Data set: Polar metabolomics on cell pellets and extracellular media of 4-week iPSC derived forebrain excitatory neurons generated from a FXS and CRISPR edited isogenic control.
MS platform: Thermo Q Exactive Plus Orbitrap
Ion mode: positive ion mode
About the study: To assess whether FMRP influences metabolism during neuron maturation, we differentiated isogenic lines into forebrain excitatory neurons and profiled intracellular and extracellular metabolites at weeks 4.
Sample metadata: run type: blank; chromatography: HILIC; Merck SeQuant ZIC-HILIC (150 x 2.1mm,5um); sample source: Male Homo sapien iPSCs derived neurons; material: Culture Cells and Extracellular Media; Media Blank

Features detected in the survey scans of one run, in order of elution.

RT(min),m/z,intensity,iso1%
2.56,84.056,3.1e5,-
2.56,193.109,2.6e5,-
2.56,188.128,2.1e5,-
2.56,191.093,2.1e5,-
2.56,82.066,2.0e5,-
2.56,188.093,1.7e5,-
2.56,146.081,1.7e5,-
2.56,260.072,1.3e5,-
2.56,116.082,1.3e5,-
2.56,144.048,1.2e5,-
2.56,84.064,1.0e5,-
2.56,281.107,9.4e4,-
2.56,152.093,8.2e4,-
2.56,185.129,7.5e4,-
2.59,158.154,6.5e5,11
2.59,267.145,6.4e5,-
2.59,402.107,5.2e5,17
2.59,128.071,2.9e5,-
2.59,123.092,2.2e5,-
2.59,75.056,2.2e5,-
2.59,821.178,2.0e5,40
2.59,178.098,2.0e5,-
2.59,168.077,1.8e5,-
2.59,400.074,1.6e5,-
2.59,153.102,1.6e5,-
2.59,633.171,1.4e5,-
2.59,196.126,1.4e5,-
2.59,113.082,1.3e5,-
2.59,187.098,1.3e5,-
2.59,173.129,1.2e5,-
2.59,198.124,8.9e4,-
2.59,160.097,8.5e4,-
2.59,219.124,8.2e4,-
2.59,144.113,7.9e4,-
2.59,485.092,7.6e4,-
2.59,236.073,6.6e4,-
2.59,330.060,6.3e4,-
2.59,211.119,6.2e4,-
2.59,643.191,5.9e4,-
2.61,179.093,3.6e5,-
